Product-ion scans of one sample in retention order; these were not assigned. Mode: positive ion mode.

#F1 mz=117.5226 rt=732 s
BEGIN PEAKS
115.967 | 16%
113.022 | 29%
112.953 | 18%
104.939 | 17%
104.015 | 28%
102.946 | 19%
94.942 | 69%
93.016 | 24%
85.944 | 25%
76.934 | 100%
75.921 | 17%
END PEAKS

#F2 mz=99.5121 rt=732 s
BEGIN PEAKS
98.008 | 35%
97.009 | 100%
96.010 | 74%
95.988 | 4%
94.124 | 3%
90.952 | 3%
89.954 | 4%
89.002 | 7%
88.022 | 7%
88.004 | 33%
87.004 | 34%
83.043 | 3%
74.942 | 5%
END PEAKS

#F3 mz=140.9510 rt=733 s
BEGIN PEAKS
140.952 | 100%
133.971 | 6%
131.974 | 24%
127.970 | 8%
127.956 | 10%
119.952 | 10%
118.969 | 4%
118.937 | 9%
116.973 | 10%
115.966 | 15%
113.965 | 12%
111.963 | 9%
110.952 | 7%
107.952 | 8%
99.924 | 8%
97.969 | 5%
90.950 | 13%
84.044 | 5%
END PEAKS

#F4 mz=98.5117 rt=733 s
BEGIN PEAKS
97.009 | 100%
96.069 | 12%
96.009 | 85%
92.949 | 9%
88.021 | 7%
88.003 | 18%
87.005 | 26%
78.997 | 7%
END PEAKS

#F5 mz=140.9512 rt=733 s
BEGIN PEAKS
140.951 | 100%
132.984 | 7%
131.954 | 7%
128.952 | 14%
121.968 | 5%
118.943 | 9%
117.982 | 4%
117.955 | 4%
116.972 | 11%
113.963 | 7%
108.013 | 5%
103.957 | 4%
98.964 | 7%
97.968 | 5%
96.045 | 5%
82.026 | 5%
END PEAKS

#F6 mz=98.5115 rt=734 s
BEGIN PEAKS
97.009 | 97%
96.008 | 100%
95.987 | 12%
95.014 | 8%
92.944 | 17%
88.025 | 7%
88.008 | 28%
87.004 | 100%
86.008 | 15%
74.929 | 18%
END PEAKS

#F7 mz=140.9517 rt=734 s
BEGIN PEAKS
140.951 | 100%
136.954 | 11%
135.955 | 5%
132.971 | 13%
131.974 | 14%
131.950 | 26%
131.914 | 6%
128.995 | 8%
128.953 | 11%
126.968 | 13%
119.952 | 23%
118.942 | 33%
116.971 | 6%
114.973 | 8%
113.966 | 13%
112.957 | 8%
97.015 | 13%
END PEAKS

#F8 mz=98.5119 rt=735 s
BEGIN PEAKS
97.010 | 39%
96.009 | 100%
95.010 | 9%
88.024 | 6%
88.003 | 6%
87.004 | 72%
END PEAKS

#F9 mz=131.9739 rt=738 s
BEGIN PEAKS
121.010 | 29%
120.015 | 25%
119.062 | 23%
118.964 | 20%
113.966 | 61%
112.017 | 28%
111.018 | 42%
108.958 | 25%
107.955 | 12%
106.030 | 59%
106.014 | 100%
98.004 | 17%
97.028 | 29%
97.012 | 31%
90.947 | 15%
90.903 | 38%
89.908 | 22%
88.003 | 49%
86.096 | 57%
75.928 | 33%
END PEAKS

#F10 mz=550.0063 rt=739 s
BEGIN PEAKS
538.009 | 52%
537.851 | 25%
537.748 | 23%
536.989 | 79%
528.990 | 42%
526.990 | 35%
519.516 | 27%
496.477 | 24%
483.434 | 25%
478.355 | 23%
478.019 | 25%
473.486 | 35%
472.985 | 30%
471.983 | 56%
471.204 | 29%
463.292 | 32%
458.921 | 30%
457.428 | 29%
453.959 | 35%
445.009 | 27%
424.982 | 33%
400.886 | 27%
395.469 | 24%
374.683 | 37%
285.303 | 29%
247.931 | 47%
243.942 | 39%
168.940 | 27%
166.026 | 23%
152.005 | 23%
151.978 | 89%
133.972 | 94%
131.969 | 22%
117.958 | 38%
115.961 | 100%
95.008 | 22%
END PEAKS

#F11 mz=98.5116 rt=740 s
BEGIN PEAKS
97.010 | 36%
96.010 | 100%
95.010 | 22%
89.951 | 5%
88.073 | 4%
88.024 | 13%
88.007 | 3%
87.003 | 72%
END PEAKS

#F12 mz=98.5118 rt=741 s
BEGIN PEAKS
97.011 | 21%
96.009 | 68%
95.056 | 3%
95.014 | 11%
90.942 | 8%
88.024 | 14%
87.068 | 5%
87.004 | 100%
86.973 | 2%
END PEAKS

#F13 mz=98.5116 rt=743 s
BEGIN PEAKS
96.962 | 3%
96.864 | 4%
96.009 | 100%
95.058 | 3%
95.009 | 5%
90.945 | 7%
90.120 | 4%
88.023 | 24%
87.005 | 75%
END PEAKS

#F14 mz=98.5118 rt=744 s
BEGIN PEAKS
97.009 | 33%
96.009 | 100%
95.012 | 12%
92.988 | 2%
90.116 | 5%
88.024 | 16%
88.004 | 6%
87.067 | 2%
87.004 | 62%
79.941 | 3%
79.017 | 5%
END PEAKS

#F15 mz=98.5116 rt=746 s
BEGIN PEAKS
97.008 | 17%
96.008 | 100%
95.011 | 14%
94.942 | 8%
90.948 | 4%
90.891 | 9%
88.022 | 9%
88.007 | 9%
87.005 | 70%
86.005 | 11%
END PEAKS

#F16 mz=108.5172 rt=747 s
BEGIN PEAKS
106.033 | 4%
106.015 | 3%
105.015 | 14%
104.006 | 7%
99.013 | 3%
98.015 | 3%
97.027 | 6%
97.000 | 4%
96.032 | 2%
96.009 | 100%
95.988 | 3%
95.028 | 3%
95.012 | 15%
93.112 | 4%
87.004 | 85%
86.007 | 28%
END PEAKS

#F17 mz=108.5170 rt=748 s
BEGIN PEAKS
106.015 | 4%
105.016 | 9%
104.021 | 4%
99.948 | 6%
97.010 | 3%
96.009 | 100%
95.010 | 4%
93.009 | 6%
87.003 | 53%
86.006 | 13%
77.998 | 5%
END PEAKS

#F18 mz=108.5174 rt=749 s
BEGIN PEAKS
106.034 | 5%
105.145 | 3%
105.130 | 3%
105.011 | 12%
104.979 | 3%
99.952 | 4%
99.012 | 5%
98.013 | 4%
96.010 | 100%
95.010 | 8%
94.012 | 5%
90.950 | 4%
90.902 | 4%
88.005 | 3%
87.120 | 5%
87.004 | 68%
86.005 | 11%
81.998 | 4%
END PEAKS

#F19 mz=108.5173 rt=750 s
BEGIN PEAKS
105.016 | 24%
99.019 | 5%
97.076 | 2%
97.032 | 5%
97.009 | 3%
96.009 | 100%
95.881 | 6%
95.012 | 46%
90.947 | 4%
90.917 | 6%
88.956 | 5%
88.004 | 6%
87.004 | 78%
86.008 | 13%
77.995 | 3%
END PEAKS

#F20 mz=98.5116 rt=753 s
BEGIN PEAKS
97.010 | 3%
96.009 | 100%
95.895 | 1%
95.010 | 10%
90.947 | 2%
88.024 | 4%
88.002 | 3%
87.004 | 64%
86.006 | 5%
84.002 | 2%
77.997 | 2%
END PEAKS

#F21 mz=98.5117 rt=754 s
BEGIN PEAKS
97.009 | 5%
96.009 | 100%
95.010 | 7%
90.945 | 3%
89.985 | 1%
88.954 | 1%
88.024 | 1%
87.086 | 1%
87.004 | 60%
86.007 | 3%
82.996 | 1%
77.998 | 5%
END PEAKS

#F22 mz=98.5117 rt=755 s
BEGIN PEAKS
96.009 | 100%
95.011 | 7%
90.947 | 8%
88.006 | 2%
87.121 | 2%
87.070 | 1%
87.004 | 64%
86.006 | 7%
79.018 | 1%
END PEAKS

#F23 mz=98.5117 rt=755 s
BEGIN PEAKS
97.008 | 2%
96.009 | 100%
95.013 | 3%
90.947 | 3%
88.022 | 1%
88.006 | 1%
87.004 | 58%
86.005 | 7%
77.998 | 2%
END PEAKS

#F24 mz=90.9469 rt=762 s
BEGIN PEAKS
90.947 | 26%
88.025 | 74%
87.004 | 100%
86.986 | 15%
86.013 | 15%
79.018 | 28%
END PEAKS

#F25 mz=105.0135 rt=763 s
BEGIN PEAKS
103.051 | 52%
99.004 | 34%
97.007 | 60%
96.008 | 31%
94.012 | 48%
90.019 | 42%
87.002 | 100%
79.036 | 49%
END PEAKS

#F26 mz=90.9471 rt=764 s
BEGIN PEAKS
88.022 | 100%
88.003 | 37%
87.005 | 70%
86.016 | 19%
79.015 | 25%
END PEAKS

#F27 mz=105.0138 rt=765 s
BEGIN PEAKS
99.002 | 48%
96.003 | 100%
77.039 | 79%
END PEAKS

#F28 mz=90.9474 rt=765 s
BEGIN PEAKS
90.946 | 38%
88.023 | 100%
88.007 | 34%
87.005 | 88%
82.994 | 15%
END PEAKS

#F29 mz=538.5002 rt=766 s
BEGIN PEAKS
516.249 | 21%
511.188 | 23%
510.493 | 15%
508.000 | 46%
507.962 | 27%
507.498 | 75%
498.489 | 100%
480.171 | 15%
477.771 | 14%
471.752 | 15%
451.997 | 21%
451.493 | 39%
442.962 | 16%
442.496 | 24%
439.856 | 16%
436.920 | 17%
432.395 | 14%
431.905 | 19%
419.983 | 18%
419.751 | 16%
395.483 | 24%
387.013 | 14%
336.818 | 15%
325.789 | 16%
321.921 | 17%
310.854 | 23%
286.969 | 15%
284.804 | 15%
277.806 | 16%
247.930 | 18%
246.920 | 20%
229.910 | 16%
212.910 | 16%
204.866 | 17%
175.989 | 15%
127.112 | 17%
END PEAKS

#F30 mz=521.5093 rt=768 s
BEGIN PEAKS
516.516 | 14%
509.996 | 33%
507.991 | 14%
507.498 | 100%
502.204 | 14%
500.010 | 13%
499.000 | 19%
498.730 | 14%
498.496 | 97%
473.265 | 16%
463.751 | 16%
462.995 | 16%
454.006 | 21%
452.984 | 14%
451.990 | 41%
451.728 | 17%
451.496 | 64%
444.249 | 18%
442.887 | 13%
442.486 | 25%
433.773 | 16%
419.896 | 17%
416.798 | 16%
404.765 | 13%
404.487 | 24%
395.486 | 13%
395.458 | 25%
370.819 | 15%
321.933 | 21%
319.941 | 14%
296.998 | 16%
266.994 | 15%
264.955 | 16%
247.932 | 22%
229.920 | 12%
214.161 | 12%
END PEAKS

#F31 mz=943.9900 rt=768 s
BEGIN PEAKS
943.989 | 100%
925.011 | 5%
922.005 | 9%
908.574 | 5%
881.970 | 5%
839.207 | 6%
826.882 | 5%
822.605 | 6%
820.122 | 8%
809.170 | 5%
801.839 | 6%
795.639 | 6%
769.035 | 6%
736.341 | 6%
712.388 | 8%
651.640 | 6%
623.030 | 6%
622.019 | 5%
596.496 | 7%
585.210 | 5%
570.646 | 5%
558.211 | 7%
545.611 | 5%
543.033 | 5%
542.198 | 7%
537.146 | 6%
499.603 | 5%
448.763 | 5%
420.729 | 5%
397.306 | 5%
368.847 | 9%
340.880 | 5%
308.932 | 6%
250.928 | 7%
181.095 | 7%
157.993 | 6%
END PEAKS

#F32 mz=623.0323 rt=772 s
BEGIN PEAKS
623.030 | 100%
558.030 | 25%
540.002 | 44%
477.993 | 30%
475.999 | 28%
455.992 | 29%
414.978 | 21%
413.974 | 24%
395.966 | 20%
393.966 | 34%
371.969 | 15%
353.966 | 16%
351.963 | 20%
331.954 | 27%
329.958 | 14%
292.924 | 14%
291.939 | 28%
290.924 | 14%
287.953 | 22%
269.944 | 23%
267.938 | 18%
265.947 | 18%
254.921 | 18%
247.934 | 40%
246.921 | 49%
245.934 | 90%
244.921 | 29%
243.941 | 67%
241.942 | 17%
212.917 | 29%
204.975 | 15%
186.965 | 15%
185.954 | 23%
183.954 | 14%
182.970 | 13%
168.002 | 31%
END PEAKS

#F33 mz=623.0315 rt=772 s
BEGIN PEAKS
623.027 | 100%
558.022 | 18%
541.001 | 13%
540.008 | 35%
477.991 | 35%
476.001 | 27%
455.991 | 33%
413.978 | 26%
393.969 | 33%
351.954 | 22%
333.943 | 12%
331.952 | 20%
311.949 | 12%
309.953 | 11%
290.932 | 19%
289.946 | 15%
287.949 | 44%
274.933 | 16%
269.933 | 14%
267.945 | 11%
248.906 | 13%
247.932 | 36%
246.921 | 31%
245.938 | 83%
244.929 | 17%
243.941 | 58%
241.947 | 16%
230.924 | 12%
225.932 | 13%
212.916 | 24%
210.922 | 13%
204.973 | 23%
185.947 | 28%
183.953 | 11%
182.964 | 11%
125.991 | 20%
END PEAKS

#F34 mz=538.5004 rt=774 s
BEGIN PEAKS
528.492 | 9%
510.838 | 7%
510.007 | 10%
507.999 | 17%
507.501 | 100%
498.993 | 8%
498.495 | 59%
487.261 | 7%
486.772 | 10%
484.239 | 8%
467.765 | 9%
454.937 | 25%
451.989 | 9%
451.500 | 16%
442.490 | 8%
382.341 | 11%
376.451 | 8%
351.343 | 10%
333.135 | 7%
331.975 | 7%
330.804 | 8%
299.901 | 9%
254.969 | 8%
250.908 | 8%
247.914 | 8%
247.001 | 13%
246.916 | 10%
243.944 | 11%
229.922 | 14%
227.930 | 8%
212.916 | 10%
204.918 | 7%
191.933 | 8%
187.946 | 8%
185.981 | 7%
185.952 | 18%
END PEAKS

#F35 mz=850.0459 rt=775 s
BEGIN PEAKS
850.057 | 15%
810.010 | 8%
809.001 | 21%
807.998 | 100%
735.071 | 5%
714.382 | 5%
695.998 | 6%
685.700 | 5%
677.989 | 8%
675.975 | 12%
656.976 | 5%
656.016 | 5%
624.372 | 7%
604.020 | 5%
593.819 | 4%
574.658 | 6%
568.706 | 7%
567.973 | 5%
563.970 | 8%
550.891 | 4%
543.959 | 12%
541.816 | 6%
540.353 | 7%
476.886 | 5%
447.956 | 4%
359.939 | 5%
320.997 | 5%
299.917 | 7%
299.887 | 5%
291.942 | 6%
245.933 | 6%
229.046 | 4%
228.914 | 5%
192.947 | 4%
183.954 | 6%
154.996 | 5%
END PEAKS

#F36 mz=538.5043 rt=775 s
BEGIN PEAKS
516.504 | 15%
507.501 | 100%
505.288 | 8%
500.290 | 9%
500.000 | 11%
498.493 | 37%
480.260 | 8%
479.800 | 8%
463.503 | 8%
460.746 | 13%
453.952 | 10%
451.491 | 21%
442.483 | 7%
433.493 | 9%
422.695 | 7%
411.388 | 7%
408.320 | 8%
405.929 | 9%
397.774 | 10%
395.485 | 19%
379.858 | 10%
375.729 | 8%
348.840 | 8%
327.983 | 7%
321.930 | 12%
317.869 | 11%
306.814 | 9%
247.919 | 10%
246.919 | 10%
227.980 | 8%
222.939 | 11%
212.959 | 9%
193.967 | 8%
185.951 | 8%
174.005 | 11%
90.968 | 10%
END PEAKS

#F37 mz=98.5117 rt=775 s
BEGIN PEAKS
96.009 | 100%
95.966 | 5%
95.010 | 4%
93.993 | 4%
90.948 | 9%
87.004 | 58%
86.005 | 10%
77.998 | 3%
END PEAKS

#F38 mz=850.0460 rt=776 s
BEGIN PEAKS
850.046 | 13%
810.000 | 9%
809.003 | 19%
808.012 | 100%
807.095 | 9%
789.990 | 10%
725.198 | 8%
694.000 | 16%
675.989 | 20%
655.969 | 10%
651.109 | 8%
643.834 | 8%
635.964 | 7%
583.982 | 11%
566.945 | 7%
561.986 | 10%
543.992 | 9%
514.743 | 8%
479.656 | 7%
441.837 | 8%
441.014 | 11%
420.220 | 9%
339.939 | 10%
328.966 | 8%
320.922 | 9%
317.068 | 8%
263.953 | 9%
245.932 | 11%
243.938 | 17%
236.954 | 7%
228.925 | 7%
228.263 | 10%
212.916 | 15%
212.877 | 7%
182.966 | 7%
174.990 | 7%
END PEAKS

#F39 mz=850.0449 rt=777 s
BEGIN PEAKS
809.014 | 28%
807.993 | 100%
807.927 | 9%
749.188 | 7%
734.175 | 7%
724.440 | 9%
704.118 | 6%
697.065 | 8%
692.391 | 5%
675.981 | 12%
661.474 | 6%
655.960 | 8%
654.790 | 6%
590.151 | 8%
565.245 | 8%
560.576 | 6%
518.951 | 8%
503.946 | 6%
451.948 | 14%
408.091 | 6%
395.235 | 6%
369.971 | 6%
359.941 | 7%
337.974 | 7%
327.935 | 6%
319.935 | 6%
299.921 | 8%
265.935 | 6%
247.941 | 6%
245.929 | 5%
240.949 | 7%
237.034 | 6%
236.891 | 6%
225.997 | 6%
216.954 | 7%
94.033 | 6%
END PEAKS

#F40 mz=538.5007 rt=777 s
BEGIN PEAKS
516.493 | 15%
507.958 | 15%
507.493 | 100%
499.470 | 13%
498.721 | 13%
498.492 | 31%
491.974 | 15%
456.874 | 17%
454.919 | 13%
453.936 | 12%
451.489 | 34%
442.486 | 14%
435.848 | 12%
424.793 | 18%
412.950 | 12%
395.483 | 25%
386.473 | 18%
381.948 | 11%
376.674 | 11%
342.938 | 11%
341.917 | 14%
339.938 | 21%
330.956 | 13%
288.844 | 10%
276.039 | 10%
265.870 | 10%
248.916 | 16%
240.995 | 14%
234.944 | 13%
231.911 | 16%
229.925 | 22%
212.915 | 13%
187.015 | 12%
186.990 | 13%
170.994 | 11%
124.116 | 10%
END PEAKS

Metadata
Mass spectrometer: maXis 4G
Run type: blank
Data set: AMG Bloom Attack
Keywords: bacteria, cultures, bloom
Accession: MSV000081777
